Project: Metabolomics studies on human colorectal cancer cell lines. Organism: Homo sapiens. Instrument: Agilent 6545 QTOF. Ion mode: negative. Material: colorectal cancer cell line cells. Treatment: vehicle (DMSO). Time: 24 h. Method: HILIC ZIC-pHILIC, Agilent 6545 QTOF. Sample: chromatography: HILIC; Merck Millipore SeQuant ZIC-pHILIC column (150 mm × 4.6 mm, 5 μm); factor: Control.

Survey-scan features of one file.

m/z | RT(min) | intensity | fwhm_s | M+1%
78.978 | 24.51 | 2.6e3 | 34 | -
137.987 | 24.52 | 3.0e3 | 47 | -
418.099 | 24.52 | 2.5e3 | 5 | -
78.968 | 24.53 | 4.3e3 | 38 | -
603.988 | 24.53 | 2.3e3 | 5 | -
314.886 | 24.57 | 3.0e3 | 83 | -
241.964 | 24.57 | 2.3e3 | 226 | -
196.921 | 24.61 | 9.6e3 | 5 | -
156.946 | 24.61 | 4.8e3 | 18 | -
417.095 | 24.62 | 1.0e4 | 12 | -
163.988 | 24.62 | 2.2e3 | 156 | -
257.925 | 24.64 | 2.1e3 | 14 | -
112.937 | 24.65 | 5.4e3 | 17 | -
326.032 | 24.65 | 3.8e3 | 47 | -
112.951 | 24.65 | 2.5e3 | 20 | -
198.970 | 24.69 | 6.4e3 | 60 | -
120.053 | 24.69 | 4.6e3 | 10 | -
268.009 | 24.71 | 2.1e3 | 15 | -
254.919 | 24.72 | 2.4e3 | 33 | -
139.001 | 24.75 | 2.3e3 | 11 | -
326.050 | 24.75 | 2.1e3 | 24 | -
225.004 | 24.76 | 2.1e3 | 38 | -
389.888 | 24.78 | 2.2e3 | 5 | -
426.079 | 24.79 | 2.4e3 | 10 | -
178.905 | 24.79 | 2.1e3 | 7 | -
252.997 | 24.80 | 2.2e3 | 11 | -
258.940 | 24.82 | 3.7e3 | 20 | -
198.958 | 24.83 | 9.4e3 | 13 | -
416.112 | 24.83 | 2.2e3 | 30 | -
198.968 | 24.84 | 7.5e3 | 27 | -
253.037 | 24.84 | 2.4e3 | 8 | -
245.918 | 24.84 | 2.1e3 | 29 | -
344.041 | 24.85 | 4.7e3 | 46 | -
376.859 | 24.89 | 2.1e3 | 31 | -
232.929 | 24.90 | 9.0e3 | 5 | -
417.095 | 24.91 | 1.0e4 | 13 | -
352.097 | 24.91 | 2.1e3 | 21 | -
197.958 | 24.93 | 3.3e3 | 37 | -
410.900 | 24.93 | 2.4e3 | 21 | -
118.930 | 24.94 | 2.2e3 | 4 | -
466.892 | 24.99 | 3.5e3 | 26 | 40
232.930 | 25.01 | 6.6e3 | 38 | -
342.024 | 25.01 | 2.7e3 | 177 | -
335.041 | 25.01 | 2.2e3 | 23 | -
197.972 | 25.02 | 2.2e3 | 17 | -
235.007 | 25.06 | 2.2e3 | 80 | -
249.994 | 25.09 | 8.4e3 | 25 | -
224.019 | 25.10 | 2.2e3 | 41 | -
410.900 | 25.11 | 2.9e3 | 28 | -
418.098 | 25.11 | 2.8e3 | 6 | -
326.051 | 25.11 | 2.2e3 | 6 | -
120.053 | 25.13 | 4.3e3 | 4 | -
238.979 | 25.14 | 2.7e3 | 30 | -
145.098 | 25.16 | 7.2e3 | 16 | -
409.923 | 25.17 | 2.8e3 | 9 | -
156.945 | 25.19 | 2.1e3 | 25 | -
145.113 | 25.20 | 3.3e3 | 17 | -
344.062 | 25.22 | 2.5e3 | 24 | -
120.972 | 25.24 | 4.9e3 | 126 | -
510.901 | 25.24 | 2.1e3 | 8 | -
86.012 | 25.26 | 2.2e3 | 4 | -
198.954 | 25.27 | 1.1e4 | 8 | -
197.964 | 25.28 | 2.5e3 | 5 | -
120.054 | 25.31 | 4.8e3 | 7 | -
310.935 | 25.31 | 2.8e3 | 11 | -
335.041 | 25.31 | 2.4e3 | 7 | -
417.095 | 25.32 | 9.3e3 | 12 | -
335.037 | 25.32 | 2.5e3 | 28 | -
510.900 | 25.34 | 2.4e3 | 3 | -
486.900 | 25.35 | 6.0e3 | 9 | -
326.031 | 25.36 | 3.0e3 | 33 | -
432.896 | 25.38 | 2.1e3 | 39 | -
198.960 | 25.40 | 8.8e3 | 14 | -
563.882 | 25.40 | 2.5e3 | 6 | -
389.892 | 25.41 | 3.9e3 | 9 | -
330.943 | 25.41 | 2.3e3 | 5 | -
198.954 | 25.42 | 9.0e3 | 16 | -
78.977 | 25.42 | 2.6e3 | 64 | -
370.884 | 25.44 | 2.2e3 | 21 | -
273.903 | 25.45 | 2.8e3 | 7 | -
254.918 | 25.45 | 2.1e3 | 16 | -
344.062 | 25.47 | 2.6e3 | 16 | -
196.907 | 25.50 | 6.6e3 | 20 | -
436.110 | 25.50 | 3.7e3 | 7 | -
409.922 | 25.50 | 3.2e3 | 5 | -
242.979 | 25.52 | 2.2e3 | 3 | -
634.072 | 25.52 | 2.2e3 | 38 | -
417.095 | 25.53 | 9.0e3 | 12 | -
250.966 | 25.54 | 3.1e3 | 75 | -
120.988 | 25.59 | 3.9e3 | 170 | -
466.892 | 25.60 | 4.6e3 | 21 | -
350.860 | 25.61 | 2.9e3 | 55 | -
564.881 | 25.62 | 2.3e3 | 14 | -
336.897 | 25.64 | 2.8e3 | 16 | -
603.987 | 25.65 | 2.1e3 | 4 | -
249.992 | 25.67 | 5.4e3 | 5 | -
232.924 | 25.68 | 5.6e3 | 9 | 27
257.927 | 25.72 | 2.5e3 | 5 | -
326.051 | 25.72 | 2.1e3 | 11 | -
388.912 | 25.73 | 1.0e4 | 59 | 25
198.960 | 25.73 | 9.4e3 | 21 | -
250.947 | 25.73 | 6.5e3 | 150 | -
249.994 | 25.75 | 6.1e3 | 47 | -
196.908 | 25.75 | 5.8e3 | 13 | -
273.885 | 25.76 | 4.6e3 | 45 | -
120.054 | 25.77 | 5.1e3 | 5 | -
310.935 | 25.77 | 3.3e3 | 7 | -
329.945 | 25.77 | 2.5e3 | 91 | -
335.041 | 25.77 | 2.2e3 | 17 | -
198.954 | 25.82 | 8.9e3 | 8 | -
198.968 | 25.82 | 6.2e3 | 8 | -
171.013 | 25.84 | 2.1e3 | 44 | -
390.914 | 25.85 | 2.1e3 | 5 | -
191.036 | 25.86 | 6.9e3 | 151 | -
273.904 | 25.86 | 3.0e3 | 14 | -
174.955 | 25.87 | 2.6e3 | 6 | -
417.096 | 25.89 | 9.1e3 | 5 | -
330.923 | 25.93 | 4.0e3 | 151 | -
242.961 | 25.93 | 3.9e3 | 299 | -
258.940 | 25.95 | 3.8e3 | 87 | -
310.935 | 25.97 | 3.3e3 | 3 | -
250.966 | 25.97 | 2.8e3 | 83 | -
254.918 | 25.97 | 2.3e3 | 27 | -
174.959 | 25.98 | 2.7e3 | 16 | -
492.862 | 25.98 | 2.2e3 | 60 | -
652.083 | 25.98 | 2.1e3 | 108 | 43
326.030 | 25.99 | 3.1e3 | 28 | -
432.897 | 25.99 | 2.7e3 | 120 | -
418.098 | 25.99 | 2.6e3 | 11 | -
257.925 | 26.03 | 2.4e3 | 48 | -
417.095 | 26.04 | 9.5e3 | 7 | -
196.908 | 26.04 | 4.4e3 | 21 | -
511.875 | 26.04 | 3.0e3 | 103 | -
487.900 | 26.04 | 2.2e3 | 7 | -
199.954 | 26.04 | 2.1e3 | 5 | -
198.954 | 26.07 | 9.4e3 | 22 | -
198.968 | 26.07 | 7.2e3 | 20 | -
510.901 | 26.08 | 4.0e3 | 7 | -
96.990 | 26.09 | 4.4e3 | 5 | -
79.958 | 26.09 | 2.2e3 | 13 | -
189.031 | 26.11 | 4.2e3 | 33 | -
418.099 | 26.11 | 2.5e3 | 8 | -
111.009 | 26.13 | 3.0e3 | 84 | -
436.109 | 26.14 | 4.7e3 | 6 | -
409.924 | 26.14 | 3.6e3 | 3 | -
390.911 | 26.14 | 2.4e3 | 13 | -
232.930 | 26.16 | 7.4e3 | 32 | -
544.871 | 26.16 | 2.6e3 | 16 | -
330.944 | 26.16 | 2.2e3 | 8 | -
389.914 | 26.17 | 3.1e3 | 24 | -
96.960 | 26.23 | 8.3e3 | 104 | -
466.893 | 26.24 | 6.4e3 | 7 | -
417.096 | 26.25 | 1.1e4 | 14 | -
173.120 | 26.25 | 2.4e3 | 28 | -
173.104 | 26.26 | 4.6e3 | 25 | -
437.089 | 26.27 | 2.2e3 | 70 | -
510.876 | 26.29 | 9.0e3 | 125 | -
326.031 | 26.31 | 3.1e3 | 9 | -
274.893 | 26.32 | 6.5e3 | 198 | -
666.829 | 26.32 | 5.3e3 | 108 | -
268.009 | 26.32 | 3.3e3 | 184 | -
251.031 | 26.33 | 3.4e3 | 45 | -
606.861 | 26.34 | 2.2e3 | 104 | -
640.859 | 26.35 | 2.4e3 | 7 | 47
492.863 | 26.36 | 2.4e3 | 91 | -
466.891 | 26.38 | 7.5e3 | 8 | -
418.099 | 26.38 | 2.8e3 | 18 | -
174.959 | 26.38 | 2.7e3 | 14 | -
544.871 | 26.39 | 2.5e3 | 13 | -
274.912 | 26.40 | 3.4e3 | 16 | -
389.913 | 26.40 | 3.3e3 | 6 | -
390.911 | 26.40 | 2.9e3 | 12 | -
512.873 | 26.41 | 2.6e3 | 117 | -
589.852 | 26.42 | 4.8e3 | 116 | -
197.963 | 26.42 | 2.7e3 | 9 | -
304.043 | 26.43 | 2.3e3 | 14 | -
233.925 | 26.43 | 2.1e3 | 30 | -
588.853 | 26.47 | 1.1e4 | 120 | -
411.112 | 26.47 | 4.3e3 | 8 | -
590.851 | 26.50 | 3.6e3 | 99 | -
233.039 | 26.50 | 2.6e3 | 27 | -
96.990 | 26.51 | 3.7e3 | 5 | -
189.034 | 26.51 | 3.1e3 | 4 | -
587.855 | 26.52 | 3.0e3 | 123 | -
344.062 | 26.53 | 4.2e3 | 56 | 20
335.037 | 26.53 | 3.0e3 | 9 | -
240.160 | 26.53 | 2.1e3 | 35 | -
252.998 | 26.55 | 7.6e3 | 150 | -
336.919 | 26.55 | 2.7e3 | 8 | -
589.881 | 26.55 | 2.4e3 | 4 | -
197.958 | 26.56 | 2.9e3 | 7 | -
197.974 | 26.56 | 2.5e3 | 7 | -
314.886 | 26.57 | 2.1e3 | 39 | -
326.053 | 26.57 | 2.1e3 | 13 | -
232.928 | 26.58 | 1.0e4 | 11 | -
198.959 | 26.58 | 1.0e4 | 11 | -
249.994 | 26.59 | 3.8e3 | 36 | -
330.943 | 26.60 | 2.2e3 | 13 | -
326.031 | 26.61 | 3.0e3 | 16 | -
466.892 | 26.62 | 6.7e3 | 11 | -
189.031 | 26.62 | 3.3e3 | 5 | -
196.910 | 26.62 | 2.6e3 | 12 | -
242.979 | 26.62 | 2.3e3 | 11 | -
232.942 | 26.65 | 6.4e3 | 10 | -
198.955 | 26.66 | 9.9e3 | 5 | -
417.095 | 26.66 | 9.7e3 | 5 | -
487.902 | 26.66 | 2.7e3 | 7 | -
197.966 | 26.66 | 2.2e3 | 4 | -
196.908 | 26.67 | 2.5e3 | 9 | -
390.890 | 26.68 | 5.6e3 | 149 | -
272.902 | 26.70 | 3.6e3 | 5 | -
509.878 | 26.75 | 2.4e3 | 119 | -
352.872 | 26.75 | 2.1e3 | 71 | -
165.018 | 26.76 | 4.9e3 | 139 | -
232.942 | 26.78 | 5.9e3 | 12 | -
670.093 | 26.78 | 2.3e3 | 105 | -
235.007 | 26.78 | 2.2e3 | 66 | -
188.052 | 26.78 | 2.1e3 | 23 | -
272.902 | 26.79 | 3.3e3 | 41 | -
165.037 | 26.79 | 3.1e3 | 84 | -
156.945 | 26.79 | 2.5e3 | 32 | -
197.957 | 26.82 | 2.7e3 | 8 | -
326.035 | 26.83 | 3.5e3 | 5 | -
238.146 | 26.83 | 2.3e3 | 43 | -
417.095 | 26.87 | 1.0e4 | 16 | -
570.841 | 26.87 | 3.5e3 | 112 | -
344.062 | 26.88 | 3.5e3 | 27 | 37
189.047 | 26.88 | 2.1e3 | 20 | -
335.041 | 26.89 | 3.1e3 | 15 | -
544.870 | 26.89 | 2.7e3 | 16 | -
199.954 | 26.91 | 2.1e3 | 26 | -
174.956 | 26.92 | 3.6e3 | 30 | -
411.112 | 26.94 | 6.0e3 | 5 | -
235.007 | 26.94 | 2.3e3 | 80 | -
274.913 | 26.95 | 3.2e3 | 6 | -
336.919 | 26.95 | 2.1e3 | 7 | -
197.958 | 26.96 | 2.7e3 | 20 | -
306.097 | 27.00 | 2.3e3 | 6 | -
336.898 | 27.01 | 5.4e3 | 52 | -
488.876 | 27.01 | 2.8e3 | 95 | -
198.954 | 27.02 | 9.5e3 | 4 | -
589.880 | 27.02 | 2.4e3 | 5 | -
121.043 | 27.03 | 2.2e3 | 189 | -
466.892 | 27.04 | 7.1e3 | 9 | -
326.032 | 27.04 | 3.4e3 | 12 | -
174.971 | 27.04 | 2.6e3 | 10 | -
390.911 | 27.05 | 2.9e3 | 22 | -
334.547 | 27.05 | 2.6e3 | 6 | -
510.901 | 27.06 | 3.9e3 | 9 | -
347.125 | 27.06 | 2.1e3 | 12 | -
251.031 | 27.08 | 4.4e3 | 97 | -
326.049 | 27.09 | 2.5e3 | 5 | -
451.077 | 27.11 | 2.8e3 | 79 | -
268.993 | 27.11 | 2.5e3 | 64 | -
426.100 | 27.12 | 2.6e3 | 47 | -
396.864 | 27.12 | 2.3e3 | 42 | -
334.563 | 27.13 | 2.1e3 | 15 | -
121.029 | 27.14 | 4.3e3 | 72 | -
258.940 | 27.15 | 4.0e3 | 60 | -
335.044 | 27.15 | 3.3e3 | 7 | -
413.101 | 27.17 | 2.8e3 | 47 | -
326.031 | 27.18 | 4.1e3 | 16 | -
467.892 | 27.19 | 2.7e3 | 67 | -
208.042 | 27.22 | 4.1e3 | 185 | -
603.986 | 27.22 | 2.1e3 | 6 | -
487.878 | 27.23 | 5.8e3 | 126 | -
164.035 | 27.26 | 1.1e4 | 191 | -
164.051 | 27.26 | 5.3e3 | 182 | -
326.053 | 27.26 | 2.2e3 | 5 | -
544.870 | 27.28 | 2.9e3 | 7 | -
334.859 | 27.28 | 2.4e3 | 142 | -
147.029 | 27.28 | 2.3e3 | 88 | -
174.971 | 27.31 | 2.8e3 | 14 | -
251.049 | 27.31 | 2.2e3 | 15 | -
466.893 | 27.32 | 7.6e3 | 10 | -
434.099 | 27.32 | 6.4e3 | 115 | -
389.891 | 27.32 | 6.2e3 | 158 | -
544.844 | 27.32 | 5.7e3 | 122 | -
344.062 | 27.33 | 3.6e3 | 14 | -
293.900 | 27.33 | 2.1e3 | 13 | -
564.855 | 27.35 | 8.5e3 | 122 | -
344.041 | 27.35 | 6.9e3 | 163 | -
249.994 | 27.35 | 3.1e3 | 16 | -
667.828 | 27.35 | 2.6e3 | 95 | -
347.124 | 27.35 | 2.2e3 | 11 | -
563.856 | 27.36 | 9.7e3 | 119 | -
391.093 | 27.36 | 3.1e3 | 119 | -
467.867 | 27.37 | 4.5e3 | 122 | -
603.986 | 27.37 | 2.2e3 | 7 | -
253.018 | 27.39 | 9.0e3 | 147 | -
208.025 | 27.39 | 7.3e3 | 146 | -
334.544 | 27.39 | 3.9e3 | 53 | -
412.113 | 27.39 | 2.9e3 | 14 | -
640.833 | 27.40 | 7.0e3 | 115 | -
468.867 | 27.40 | 3.8e3 | 94 | -
197.957 | 27.40 | 2.7e3 | 14 | -
409.901 | 27.41 | 8.3e3 | 161 | -
544.872 | 27.41 | 2.9e3 | 15 | -
306.097 | 27.41 | 2.4e3 | 27 | -
198.954 | 27.42 | 8.6e3 | 4 | 20
410.900 | 27.44 | 4.0e3 | 148 | -
648.818 | 27.45 | 2.6e3 | 108 | -
234.923 | 27.45 | 2.2e3 | 30 | -
488.876 | 27.46 | 2.9e3 | 45 | -
326.036 | 27.47 | 4.0e3 | 16 | -
437.088 | 27.47 | 2.9e3 | 104 | -
565.854 | 27.48 | 2.6e3 | 114 | -
622.821 | 27.48 | 2.2e3 | 101 | -
335.038 | 27.49 | 3.9e3 | 7 | -
426.079 | 27.50 | 5.2e3 | 95 | -
468.867 | 27.50 | 3.3e3 | 36 | -
196.910 | 27.50 | 2.3e3 | 18 | -
546.843 | 27.50 | 2.2e3 | 106 | -
344.062 | 27.53 | 3.9e3 | 12 | -
198.970 | 27.54 | 6.1e3 | 18 | -
251.049 | 27.54 | 2.2e3 | 5 | -
362.055 | 27.55 | 2.6e3 | 43 | -
545.844 | 27.55 | 2.3e3 | 105 | -
466.892 | 27.56 | 7.0e3 | 29 | -
436.109 | 27.56 | 6.7e3 | 6 | -
242.978 | 27.56 | 2.3e3 | 18 | -
306.094 | 27.56 | 2.3e3 | 7 | -
641.832 | 27.57 | 3.0e3 | 99 | -
146.040 | 27.59 | 4.4e3 | 254 | -
233.039 | 27.59 | 3.3e3 | 97 | -
326.052 | 27.59 | 3.2e3 | 15 | -
329.092 | 27.59 | 3.1e3 | 146 | -
326.032 | 27.60 | 4.7e3 | 28 | -
258.940 | 27.62 | 3.8e3 | 14 | -
490.067 | 27.62 | 2.1e3 | 89 | -
233.020 | 27.63 | 6.2e3 | 137 | -
336.918 | 27.63 | 3.8e3 | 12 | -
189.047 | 27.63 | 2.3e3 | 11 | -
718.808 | 27.63 | 2.2e3 | 78 | -
337.898 | 27.63 | 2.1e3 | 46 | -
370.881 | 27.64 | 4.1e3 | 137 | -
335.042 | 27.65 | 4.1e3 | 12 | -
414.876 | 27.65 | 2.4e3 | 43 | -
344.062 | 27.66 | 3.8e3 | 30 | -
642.831 | 27.67 | 2.8e3 | 106 | -
242.103 | 27.67 | 2.5e3 | 77 | -
544.869 | 27.68 | 2.6e3 | 4 | -
337.901 | 27.70 | 2.3e3 | 6 | -
347.103 | 27.71 | 3.9e3 | 116 | 33
293.896 | 27.71 | 3.0e3 | 20 | -
451.078 | 27.71 | 2.9e3 | 40 | -
306.076 | 27.72 | 6.1e3 | 54 | -
189.031 | 27.72 | 4.8e3 | 92 | -
249.994 | 27.72 | 2.8e3 | 24 | -
426.101 | 27.72 | 2.6e3 | 7 | -
306.097 | 27.74 | 2.7e3 | 37 | -
294.899 | 27.74 | 2.2e3 | 31 | -
196.920 | 27.75 | 2.1e3 | 16 | -
396.887 | 27.76 | 2.1e3 | 19 | -
414.876 | 27.77 | 2.6e3 | 30 | -
78.978 | 27.77 | 2.3e3 | 32 | -
373.082 | 27.79 | 2.8e3 | 250 | -
238.127 | 27.80 | 7.9e3 | 97 | -
418.099 | 27.80 | 3.5e3 | 9 | -
224.020 | 27.80 | 2.8e3 | 76 | -
485.903 | 27.83 | 8.6e3 | 5 | -
188.092 | 27.83 | 3.6e3 | 50 | -
544.870 | 27.83 | 2.3e3 | 5 | -
189.047 | 27.84 | 2.5e3 | 12 | -
335.039 | 27.85 | 3.7e3 | 22 | -
474.842 | 27.85 | 3.4e3 | 49 | 37
272.902 | 27.85 | 3.2e3 | 30 | -
156.959 | 27.89 | 2.9e3 | 23 | -
426.578 | 27.89 | 2.6e3 | 72 | -
325.540 | 27.89 | 2.6e3 | 22 | -
489.091 | 27.89 | 2.4e3 | 20 | -
413.098 | 27.90 | 3.4e3 | 60 | -
312.549 | 27.90 | 2.2e3 | 76 | -
412.091 | 27.92 | 6.2e3 | 72 | -
238.146 | 27.92 | 4.7e3 | 45 | -
325.538 | 27.93 | 2.6e3 | 14 | -
240.142 | 27.94 | 3.8e3 | 85 | -
128.035 | 27.98 | 2.2e3 | 8 | -
303.544 | 27.99 | 3.0e3 | 61 | -
352.866 | 28.00 | 3.4e3 | 39 | -
489.066 | 28.01 | 4.8e3 | 56 | -
436.109 | 28.03 | 4.9e3 | 13 | -
239.157 | 28.04 | 8.8e3 | 142 | -
249.995 | 28.04 | 2.3e3 | 8 | -
147.029 | 28.04 | 2.2e3 | 65 | -
417.095 | 28.06 | 1.1e4 | 14 | -
294.893 | 28.07 | 4.0e3 | 19 | -
325.046 | 28.08 | 2.2e3 | 51 | -
198.970 | 28.11 | 5.4e3 | 19 | -
288.948 | 28.11 | 4.5e3 | 108 | -
326.052 | 28.12 | 2.3e3 | 3 | -
238.146 | 28.15 | 3.8e3 | 16 | -
366.926 | 28.15 | 2.3e3 | 44 | -
272.903 | 28.17 | 2.7e3 | 18 | -
78.978 | 28.18 | 3.4e3 | 30 | -
336.919 | 28.20 | 2.9e3 | 3 | -
245.917 | 28.20 | 2.1e3 | 45 | -
293.910 | 28.21 | 3.4e3 | 26 | -
274.901 | 28.21 | 2.3e3 | 7 | -
233.942 | 28.22 | 5.3e3 | 19 | -
